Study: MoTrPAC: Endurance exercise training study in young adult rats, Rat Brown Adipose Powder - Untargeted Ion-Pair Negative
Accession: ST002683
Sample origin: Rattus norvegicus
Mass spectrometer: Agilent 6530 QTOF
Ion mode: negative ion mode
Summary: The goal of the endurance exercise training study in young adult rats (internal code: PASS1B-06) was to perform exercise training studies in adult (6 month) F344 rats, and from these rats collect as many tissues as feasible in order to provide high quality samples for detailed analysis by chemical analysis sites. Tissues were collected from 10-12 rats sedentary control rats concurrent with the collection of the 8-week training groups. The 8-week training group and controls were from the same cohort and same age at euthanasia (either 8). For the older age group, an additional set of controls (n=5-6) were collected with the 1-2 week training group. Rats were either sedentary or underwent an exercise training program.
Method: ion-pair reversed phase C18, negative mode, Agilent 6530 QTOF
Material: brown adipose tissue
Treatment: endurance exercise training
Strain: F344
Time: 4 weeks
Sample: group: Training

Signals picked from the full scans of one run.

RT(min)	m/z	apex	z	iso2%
8.36	434.072	5.6e3	-	-
8.36	143.991	4.7e3	-	-
8.38	116.929	3.4e3	-	-
8.38	358.198	2.8e3	1	-
8.40	354.134	2.5e3	-	-
8.45	420.043	5.7e3	1	-
8.45	273.997	4.3e3	-	-
8.45	669.120	2.6e3	-	-
8.45	383.984	2.5e3	-	-
8.46	211.001	6.6e3	-	-
8.46	321.049	3.5e3	-	-
8.46	417.068	2.4e3	-	-
8.50	680.114	9.8e3	-	-
8.50	1027.176	8.4e3	1	-
8.50	1029.191	5.8e3	-	-
8.50	668.112	4.3e3	-	-
8.50	526.028	3.7e3	-	-
8.50	360.073	2.8e3	-	-
8.51	794.060	9.5e3	1	12
8.51	450.041	5.9e3	-	-
8.51	461.997	5.0e3	-	-
8.51	1086.150	4.1e3	1	-
8.51	888.633	4.1e3	2	-
8.51	1100.115	3.5e3	-	-
8.51	464.975	3.4e3	-	-
8.51	670.092	3.1e3	1	-
8.51	1081.641	3.0e3	-	-
8.51	900.127	2.9e3	-	-
8.51	749.039	2.8e3	-	-
8.53	1055.200	1.3e4	1	15
8.53	361.075	1.1e4	-	-
8.53	504.045	9.3e3	1	-
8.53	78.960	8.9e3	-	-
8.53	368.038	8.8e3	1	-
8.53	793.045	7.5e3	-	-
8.53	791.087	7.4e3	1	-
8.53	707.136	6.1e3	-	-
8.53	1070.149	5.5e3	1	-
8.53	1073.156	5.4e3	2	-
8.53	507.020	5.3e3	-	-
8.53	1096.103	5.3e3	1	69
8.53	96.970	5.2e3	-	-
8.53	885.625	4.7e3	2	-
8.53	61.063	4.0e3	-	-
8.53	59.880	3.8e3	-	-
8.53	896.617	3.7e3	2	-
8.53	1160.140	3.4e3	1	-
8.53	59.802	3.4e3	-	-
8.53	89.743	3.1e3	-	-
8.53	453.016	2.9e3	-	-
8.53	80.564	2.8e3	-	-
8.53	63.293	2.6e3	-	-
8.53	79.209	2.5e3	-	-
8.53	61.856	2.5e3	-	-
8.53	62.281	2.4e3	-	-
8.55	587.148	1.2e4	1	-
8.55	1062.665	1.0e4	1	-
8.55	59.959	7.6e3	-	-
8.55	443.987	5.7e3	-	-
8.55	709.128	5.5e3	1	-
8.55	1059.156	5.1e3	2	-
8.55	63.455	3.8e3	-	-
8.55	61.696	3.6e3	-	-
8.55	60.037	3.5e3	-	-
8.55	61.616	3.5e3	-	-
8.55	60.117	3.3e3	-	-
8.55	1070.651	3.3e3	2	-
8.55	62.333	2.9e3	-	-
8.55	63.616	2.4e3	-	-
8.55	63.401	2.4e3	-	-
8.55	1054.200	2.3e3	-	-
8.56	437.214	9.7e3	1	-
8.56	300.106	6.2e3	-	-
8.56	1140.107	3.7e3	1	31
8.56	1081.139	3.6e3	1	-
8.56	146.083	2.4e3	-	-
8.58	303.081	1.1e4	-	-
8.58	325.108	6.2e3	-	-
8.58	899.623	3.4e3	-	-
8.58	529.004	3.0e3	-	-
8.58	1162.089	2.3e3	-	-
8.60	438.127	9.0e3	-	-
8.60	510.061	8.1e3	1	-
8.60	513.036	6.6e3	1	-
8.60	509.994	5.9e3	1	-
8.60	722.193	5.2e3	1	-
8.60	737.082	4.9e3	-	-
8.60	1163.104	4.7e3	1	-
8.60	813.073	4.7e3	-	-
8.60	816.045	3.8e3	1	-
8.60	815.027	3.6e3	-	-
8.61	1169.123	5.8e3	1	15
8.61	375.132	3.0e3	-	-
8.61	530.960	2.2e3	-	-
8.63	885.056	5.0e3	1	-
8.63	656.175	4.0e3	1	-
8.63	879.039	3.4e3	1	-
8.63	546.065	3.3e3	-	-
8.63	1011.311	3.2e3	1	15
8.63	532.044	2.9e3	-	-
8.63	234.976	2.6e3	-	-
8.63	535.019	2.4e3	-	-
8.63	964.017	2.3e3	1	-
8.65	516.011	1.1e4	-	-
8.65	411.041	2.6e3	-	-
8.66	600.989	5.2e3	-	-
8.66	594.972	3.6e3	-	-
8.66	394.091	3.5e3	-	-
8.68	855.226	6.5e3	1	11
8.68	130.944	4.5e3	-	-
8.70	685.966	2.9e3	1	-
8.71	217.003	7.7e3	-	-
8.71	381.009	3.4e3	-	-
8.71	679.949	2.3e3	1	-
8.73	115.921	2.4e3	-	-
8.76	869.214	3.4e3	1	-
8.78	330.060	2.9e3	-	-
8.80	301.981	2.7e3	-	-
8.81	222.952	3.2e3	-	-
8.83	299.006	3.6e3	-	-
8.85	141.017	4.2e3	-	-
8.86	476.093	2.7e3	1	-
8.88	280.159	3.7e3	1	-
8.90	219.978	5.5e3	-	-
8.90	143.992	3.3e3	-	-
8.93	401.898	2.3e3	-	-
8.95	225.927	5.0e3	-	-
8.95	161.914	3.9e3	-	-
8.95	124.984	3.3e3	-	-
8.98	328.045	1.2e4	1	-
8.98	245.034	2.5e3	-	-
9.00	582.191	6.3e3	-	-
9.03	980.188	7.0e3	-	-
9.03	940.198	4.4e3	1	-
9.03	1002.170	2.4e3	1	39
9.05	711.070	1.2e4	-	-
9.05	731.102	2.3e3	-	-
9.05	1090.752	2.3e3	2	-
9.06	917.222	2.6e3	2	-
9.06	928.212	2.3e3	2	-
9.08	667.064	7.6e3	-	-
9.08	669.060	3.9e3	1	-
9.08	306.076	3.5e3	-	-
9.08	652.170	2.8e3	1	-
9.10	305.070	6.3e3	-	-
9.10	844.358	3.5e3	-	-
9.10	651.094	2.9e3	-	-
9.11	1194.785	4.4e3	2	-
9.11	650.097	4.0e3	-	-
9.11	773.197	3.2e3	-	-
9.13	1166.274	1.2e4	1	40
9.13	1007.238	7.7e3	1	28
9.13	1188.256	6.4e3	1	43
9.13	740.085	3.6e3	-	-
9.13	1029.220	3.4e3	1	-
9.13	981.190	2.9e3	-	-
9.13	417.070	2.5e3	-	-
9.13	671.074	2.3e3	-	-
9.15	576.105	8.6e3	1	21
9.15	734.068	2.7e3	-	-
9.15	223.979	2.4e3	-	-
9.16	146.966	1.2e4	-	-
9.16	485.103	6.6e3	1	-
9.16	397.037	4.0e3	-	-
9.16	201.997	3.4e3	-	-
9.16	625.160	3.4e3	-	-
9.16	214.988	2.5e3	-	-
9.16	221.004	2.3e3	-	-
9.18	338.067	6.5e3	-	-
9.18	765.159	3.7e3	-	-
9.18	272.994	3.6e3	-	-
9.20	1033.216	1.2e4	1	-
9.20	350.037	7.8e3	-	-
9.20	250.020	3.1e3	-	-
9.21	304.061	6.6e3	-	-
9.21	938.174	3.3e3	2	-
9.21	1043.694	2.9e3	2	-
9.21	979.160	2.8e3	-	-
9.23	1036.161	1.1e4	1	12
9.23	1194.864	4.3e3	-	-
9.23	1149.210	4.1e3	-	-
9.25	1171.182	1.2e4	1	9
9.25	1065.665	1.2e4	1	-
9.25	403.054	9.5e3	-	-
9.25	854.128	8.3e3	1	-
9.25	960.148	8.0e3	1	-
9.25	629.135	7.6e3	1	-
9.25	536.069	7.0e3	1	-
9.25	1181.672	6.9e3	1	-
9.25	120.981	6.7e3	-	-
9.25	564.064	5.5e3	-	-
9.25	523.013	5.4e3	1	-
9.25	923.101	5.4e3	1	-
9.25	519.041	5.0e3	-	-
9.25	232.011	4.4e3	-	-
9.25	854.629	4.1e3	-	-
9.25	1195.194	3.6e3	-	-
9.25	730.078	3.0e3	-	-
9.25	1185.238	2.9e3	1	-
9.25	939.657	2.7e3	2	-
